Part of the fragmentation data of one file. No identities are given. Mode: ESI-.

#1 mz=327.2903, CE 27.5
strong (>30%): 59.0138 327.2904
medium (5-30%): 59.1028 70.8258 80.3460

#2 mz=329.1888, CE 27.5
strong (>30%): 59.0139 115.9542 143.8152 202.1120 221.1552 236.1055 293.1789 293.2104 299.2937

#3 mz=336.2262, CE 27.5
strong (>30%): 336.2263
medium (5-30%): 119.9765
weak (<5%): 59.0139 61.9883 71.0549 113.0568 137.9869 262.1037 274.2251

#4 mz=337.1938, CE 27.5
strong (>30%): 59.8935 71.9040 94.9358 96.9600 220.7565 293.1758

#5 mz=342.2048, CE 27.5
strong (>30%): 342.2048
weak (<5%): 132.8269 153.0200 158.9246 277.2189

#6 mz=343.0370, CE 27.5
strong (>30%): 59.0138 201.0256
medium (5-30%): 157.0356 202.0272
weak (<5%): 159.0151 343.0370

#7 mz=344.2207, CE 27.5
strong (>30%): 344.2207
medium (5-30%): 85.9912 101.0393 104.9849 300.3419 313.9503

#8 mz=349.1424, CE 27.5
strong (>30%): 59.0138 109.1301 191.1441 255.8940 313.2993

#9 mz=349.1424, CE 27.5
strong (>30%): 59.0138 109.1301 191.1441 255.8940 313.2993

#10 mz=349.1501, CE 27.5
strong (>30%): 59.0138
weak (<5%): 61.9883 122.0611 150.0562 198.0776

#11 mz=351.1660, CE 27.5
strong (>30%): 59.0138
medium (5-30%): 307.1305 309.1346
weak (<5%): 57.0344 108.0455 121.0297 138.0560 166.0509 167.0588 289.1192

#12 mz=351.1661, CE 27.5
strong (>30%): 59.0138
medium (5-30%): 192.9590

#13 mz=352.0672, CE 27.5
strong (>30%): 61.9883
weak (<5%): 69.0969

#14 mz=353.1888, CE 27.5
strong (>30%): 61.9882 152.9174 194.9558 195.9325 237.1496 335.2222
medium (5-30%): 194.9276 225.1494 310.9052 353.1931

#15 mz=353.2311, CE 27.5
strong (>30%): 225.2225 271.2281
medium (5-30%): 99.9259 272.2316
weak (<5%): 96.9601 223.2065 226.2269

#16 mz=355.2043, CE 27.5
strong (>30%): 61.9882 88.0250 213.1497 319.1910 355.2026

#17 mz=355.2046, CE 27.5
strong (>30%): 61.9883 161.0106 319.1917

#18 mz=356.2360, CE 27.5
strong (>30%): 61.9883 62.3851 69.7079 77.2887 97.7516 98.2190 156.5690 161.8154 162.5753 204.3158

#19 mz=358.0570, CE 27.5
strong (>30%): 61.9883

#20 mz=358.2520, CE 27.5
strong (>30%): 52.6033 53.1471 61.9880 98.2188 120.7540 136.7060 218.0181 231.9089

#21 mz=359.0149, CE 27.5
strong (>30%): 59.0138 217.0030
medium (5-30%): 174.9926 201.0254 274.9960 317.0065 359.0164
weak (<5%): 198.9187 218.0065 318.0074

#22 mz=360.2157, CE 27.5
strong (>30%): 317.2099 360.2148
medium (5-30%): 318.2148
weak (<5%): 72.9285 76.9469 142.0002 249.2227 255.1500 342.1297

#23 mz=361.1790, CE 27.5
strong (>30%): 59.0137 61.9882 122.9757 125.0971 137.0971 174.9926 202.9877 307.1910 319.2271 325.2015

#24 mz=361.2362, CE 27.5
strong (>30%): 279.2331
medium (5-30%): 59.0138 280.2358 361.2363

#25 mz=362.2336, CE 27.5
strong (>30%): 61.9882 79.9573 121.9917 122.9758 288.1594
medium (5-30%): 151.1691 163.9922 318.3030 344.1545

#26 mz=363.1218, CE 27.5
strong (>30%): 59.0138 61.9883 69.0351 165.0924 319.1913 345.1702
medium (5-30%): 69.0970

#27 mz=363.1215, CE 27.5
strong (>30%): 59.0029 59.0137 61.9880 165.0921 253.8712 301.1773 314.7597 319.1907 345.1702

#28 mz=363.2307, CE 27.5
strong (>30%): 61.9884 87.9507 296.8227 345.1166 345.1633

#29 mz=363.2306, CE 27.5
strong (>30%): 61.9883 116.9288 116.9724 164.1944

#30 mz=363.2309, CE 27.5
strong (>30%): 69.3664 69.3705
medium (5-30%): 128.5298 160.1940 226.3575 279.5691 308.0262

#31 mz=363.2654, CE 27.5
strong (>30%): 52.2291 61.9884 65.1998 116.9722 126.6314 151.4254 212.9958

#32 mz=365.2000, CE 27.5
strong (>30%): 59.0138 61.9883 102.9317 201.0254
medium (5-30%): 119.0633 125.8728 285.7198

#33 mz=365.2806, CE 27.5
strong (>30%): 199.1345 279.1978 347.2599
medium (5-30%): 59.0139 61.8910 61.9882 81.0366 114.0352 283.8519 314.3795

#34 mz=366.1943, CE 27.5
strong (>30%): 328.2206
medium (5-30%): 113.0971 201.1137 202.1173 213.1132 214.1169 292.1989 310.2095 329.2249 330.2301

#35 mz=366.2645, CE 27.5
strong (>30%): 265.1801 349.2378
medium (5-30%): 55.9827 198.0201 223.2013 263.1643 281.1723

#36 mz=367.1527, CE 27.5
strong (>30%): 56.9448 59.0137 61.9883 96.9598 194.9275 264.2412

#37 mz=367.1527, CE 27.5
strong (>30%): 56.9058 59.0136 61.9883 73.0295 78.9593 199.1344
medium (5-30%): 66.9189 161.0242 263.1221 364.2585

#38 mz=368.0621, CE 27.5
strong (>30%): 61.9883

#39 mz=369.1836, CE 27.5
strong (>30%): 58.5321 71.4191 80.2646 104.8610 177.7206 295.2269

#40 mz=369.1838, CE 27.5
strong (>30%): 61.9883 160.8425 331.1878
medium (5-30%): 59.0138 115.9342 149.1836 170.8838 207.9528

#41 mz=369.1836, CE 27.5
strong (>30%): 59.0137 61.9883 160.8425 222.0873 333.2047 369.1833

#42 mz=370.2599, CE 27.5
strong (>30%): 106.9397 122.9490 160.8418 237.3008

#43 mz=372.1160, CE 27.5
strong (>30%): 99.9259 118.8998 372.1163
medium (5-30%): 115.9207 116.9286 119.9076 134.8948 135.9026 336.1399
weak (<5%): 100.9335

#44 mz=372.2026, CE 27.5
strong (>30%): 61.9883

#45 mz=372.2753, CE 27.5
strong (>30%): 66.4691 70.1614 71.1116 105.4015 193.7961 238.1965

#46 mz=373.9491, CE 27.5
strong (>30%): 59.0138 174.9924 199.9876 215.9599 217.0028
medium (5-30%): 171.9703
weak (<5%): 157.9766 198.9454 216.9629

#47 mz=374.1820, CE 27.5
strong (>30%): 59.0138 217.0028
medium (5-30%): 61.9884 164.8355 171.9698 174.9927 199.9877 215.9603
weak (<5%): 201.8560 283.3530

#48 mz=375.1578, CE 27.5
strong (>30%): 59.0138 217.0030 321.1714
medium (5-30%): 69.0866 174.9919 247.0746 261.1481 285.1480 303.1605
weak (<5%): 137.0607

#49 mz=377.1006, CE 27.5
strong (>30%): 59.0137 61.9882
medium (5-30%): 154.1250 161.0238 217.0036 241.0195

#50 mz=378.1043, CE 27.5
strong (>30%): 61.9883

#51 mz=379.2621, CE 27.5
strong (>30%): 64.0054 148.8394 221.9469 320.3182

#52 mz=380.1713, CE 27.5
strong (>30%): 61.9883
medium (5-30%): 59.0136 217.0025
weak (<5%): 97.0660 235.1332 289.1824 304.7047 317.1741 345.1718

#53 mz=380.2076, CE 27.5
strong (>30%): 61.9883

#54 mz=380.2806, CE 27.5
strong (>30%): 59.0138

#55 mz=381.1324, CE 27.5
strong (>30%): 59.0138 61.9882 182.0821 183.1025 217.0028 281.1400 325.1280
medium (5-30%): 156.0333

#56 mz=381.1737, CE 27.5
strong (>30%): 96.9600 99.9258 116.9286 381.1738
medium (5-30%): 100.9338 110.0871 115.9207 119.0667 149.0292 240.9152

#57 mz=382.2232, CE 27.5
strong (>30%): 61.9883
medium (5-30%): 69.3843
weak (<5%): 72.1095 89.6009 91.5752 262.5406 300.6980

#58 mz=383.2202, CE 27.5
strong (>30%): 301.2173 383.2203
medium (5-30%): 302.2206
weak (<5%): 59.0138

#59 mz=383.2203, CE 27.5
strong (>30%): 301.2173 383.2203
medium (5-30%): 302.2204
weak (<5%): 59.0138

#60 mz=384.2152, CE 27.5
strong (>30%): 384.2155
weak (<5%): 81.9909 143.1679 301.2172 302.2171 311.2223 319.2270 341.2099

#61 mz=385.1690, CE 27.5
strong (>30%): 96.9601 385.1690
weak (<5%): 79.9573 349.2020

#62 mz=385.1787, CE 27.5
strong (>30%): 121.0297
medium (5-30%): 59.0137 61.9885 65.9740 127.9324 164.1237 279.0729 313.0729 321.9108 385.1759

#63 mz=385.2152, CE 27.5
strong (>30%): 61.9882 70.4781 167.1478 184.6827 243.8012

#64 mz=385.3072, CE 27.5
strong (>30%): 59.0138 69.9004 171.8318 325.1839 342.3028
medium (5-30%): 95.9528 139.1423 209.0134 223.2184

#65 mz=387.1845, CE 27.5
strong (>30%): 96.9601 387.1848

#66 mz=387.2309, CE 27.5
strong (>30%): 50.9485 59.0138 61.9882 87.0096 123.0453 141.0165 302.2486 315.1570 319.1895

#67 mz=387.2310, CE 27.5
strong (>30%): 59.0137 60.8984 61.9883 141.0170 179.9816 342.1893 368.1672

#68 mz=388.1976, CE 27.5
strong (>30%): 61.9883

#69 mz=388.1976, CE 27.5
strong (>30%): 61.9883
medium (5-30%): 69.6524

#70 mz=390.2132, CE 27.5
strong (>30%): 61.9883

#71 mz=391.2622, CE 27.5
strong (>30%): 59.0137 69.4433 255.2328
medium (5-30%): 50.0129 64.4152 66.2537 93.4102 129.5778 358.6234

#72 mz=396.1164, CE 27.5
strong (>30%): 99.9259 118.8998 396.1164
medium (5-30%): 115.9208 116.9287 134.8949 135.9025 360.1396
weak (<5%): 119.8998 119.9077

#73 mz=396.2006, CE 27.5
strong (>30%): 61.9883
medium (5-30%): 396.1999
weak (<5%): 84.0089 311.2239

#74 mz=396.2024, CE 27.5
strong (>30%): 61.9883

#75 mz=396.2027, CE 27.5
strong (>30%): 61.9883

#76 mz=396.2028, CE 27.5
strong (>30%): 61.9883

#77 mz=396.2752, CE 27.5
strong (>30%): 72.0697 182.0518 210.0806 304.1429

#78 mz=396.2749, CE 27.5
strong (>30%): 96.9602 118.8996 346.2465 364.2581
medium (5-30%): 61.9883 79.9574 99.9262 245.7843 256.2423 301.2158

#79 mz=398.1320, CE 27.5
strong (>30%): 99.9259 118.8998 398.1319
medium (5-30%): 115.9207 116.9286 135.9026 362.1562
weak (<5%): 100.9259 119.9078 134.8947

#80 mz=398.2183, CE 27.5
strong (>30%): 61.9883

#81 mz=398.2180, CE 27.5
strong (>30%): 61.9883

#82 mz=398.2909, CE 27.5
strong (>30%): 99.9260 118.8998
medium (5-30%): 56.0208 70.0204 81.0484 119.9075 135.9023 203.9261 362.1556

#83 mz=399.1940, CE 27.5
strong (>30%): 301.2173
medium (5-30%): 302.2213 399.1942
weak (<5%): 59.0136 75.0086

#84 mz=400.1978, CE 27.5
strong (>30%): 61.9883 121.0296 313.0712
medium (5-30%): 59.0137 78.9593 181.0664 225.0552 357.0611
weak (<5%): 73.0291 365.1977

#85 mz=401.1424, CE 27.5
strong (>30%): 99.9259 116.9286 401.1424
medium (5-30%): 84.9387 100.9260 100.9337 115.9208
weak (<5%): 117.9288 357.1514

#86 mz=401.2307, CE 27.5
strong (>30%): 319.2277 401.2306
medium (5-30%): 320.2311
weak (<5%): 59.0138

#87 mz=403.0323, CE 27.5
strong (>30%): 96.9600 96.9695
medium (5-30%): 78.9591 153.0194
weak (<5%): 125.0244 149.0242 151.0036 250.9871

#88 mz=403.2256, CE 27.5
strong (>30%): 61.9883 86.9518 131.0117 280.3025

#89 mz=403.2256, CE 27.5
strong (>30%): 61.9883 99.9255 116.9286
medium (5-30%): 83.0505 102.1057 115.9209 167.9908 291.0906

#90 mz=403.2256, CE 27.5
strong (>30%): 59.0137 61.9883 207.1854

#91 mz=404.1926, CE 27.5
strong (>30%): 61.9883

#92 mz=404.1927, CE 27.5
strong (>30%): 61.9883

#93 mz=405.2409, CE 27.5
strong (>30%): 61.9883 79.9574 96.9601
medium (5-30%): 59.0140 66.9178 99.9260 143.0589 315.2693 359.0540

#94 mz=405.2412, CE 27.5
strong (>30%): 59.0138 61.9881 87.0087 103.0402 106.0758 116.9285 140.8275 265.1478 268.2242 369.1504

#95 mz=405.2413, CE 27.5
strong (>30%): 61.9882
medium (5-30%): 53.9487 59.0137 94.9252 100.8832 135.9044 356.4307

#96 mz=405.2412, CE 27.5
strong (>30%): 59.0138 61.9882 80.9652 88.9880 89.0243 123.0228 135.1674 207.1059 317.8953

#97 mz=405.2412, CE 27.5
strong (>30%): 59.0136 61.9882 87.0451 152.9957 366.8687
medium (5-30%): 73.0120

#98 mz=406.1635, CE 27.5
strong (>30%): 61.9883

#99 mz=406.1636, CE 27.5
strong (>30%): 61.9883

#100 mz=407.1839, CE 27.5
strong (>30%): 59.0137 407.1844
medium (5-30%): 82.0240 93.1238 275.0904

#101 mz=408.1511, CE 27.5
strong (>30%): 61.9883
weak (<5%): 59.0138

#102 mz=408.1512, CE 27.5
strong (>30%): 61.9883
weak (<5%): 59.0138

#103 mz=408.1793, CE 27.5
strong (>30%): 61.9883
weak (<5%): 71.1383 380.3278

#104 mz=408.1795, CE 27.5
strong (>30%): 61.9883

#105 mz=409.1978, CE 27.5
strong (>30%): 61.9883
weak (<5%): 349.2385

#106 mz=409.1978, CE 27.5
strong (>30%): 61.9883
medium (5-30%): 59.0139 152.9960
weak (<5%): 59.9704 78.9591 337.2793

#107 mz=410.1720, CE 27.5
strong (>30%): 61.9883

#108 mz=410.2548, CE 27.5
strong (>30%): 142.1502 303.1950 340.3762 343.1265

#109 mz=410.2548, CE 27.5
strong (>30%): 61.9885 72.9591 116.9289 273.1403 393.0963 395.0897

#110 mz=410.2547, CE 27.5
strong (>30%): 58.0203 58.9149 159.8929 197.0517 215.9805 216.8894 310.0167

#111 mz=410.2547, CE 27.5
strong (>30%): 69.0847
medium (5-30%): 123.8552 159.2032 174.9173 251.7962 403.3698

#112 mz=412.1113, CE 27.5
strong (>30%): 99.9258 118.8998 376.1348
medium (5-30%): 61.9884 96.9601 116.9286 134.8948 135.9026 358.1254 412.1108

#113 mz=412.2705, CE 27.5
strong (>30%): 61.9883 99.9257 118.8997 376.1343
medium (5-30%): 77.8715 115.9201 116.9284 134.8943 135.9025 301.0531

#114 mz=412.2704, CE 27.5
strong (>30%): 99.9259 118.8999 376.1342
medium (5-30%): 61.9882 96.9600 116.9289 134.8948 135.9028 340.1144 358.1236

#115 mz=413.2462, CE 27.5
strong (>30%): 61.9882 88.9881 89.0245 150.8868 232.9667 299.0716 301.2157 305.2785
medium (5-30%): 59.0136 72.9929

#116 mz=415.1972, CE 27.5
strong (>30%): 59.0138
medium (5-30%): 96.9601
weak (<5%): 61.9883

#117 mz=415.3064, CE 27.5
strong (>30%): 59.0138

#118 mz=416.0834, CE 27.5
strong (>30%): 61.9883
weak (<5%): 59.0138

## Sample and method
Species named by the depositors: Sagittaria trifolia
Instrument: Q Exactive
Study: Reference metabolome of Sagittaria trifolia, several tissues, redundant spectra removed
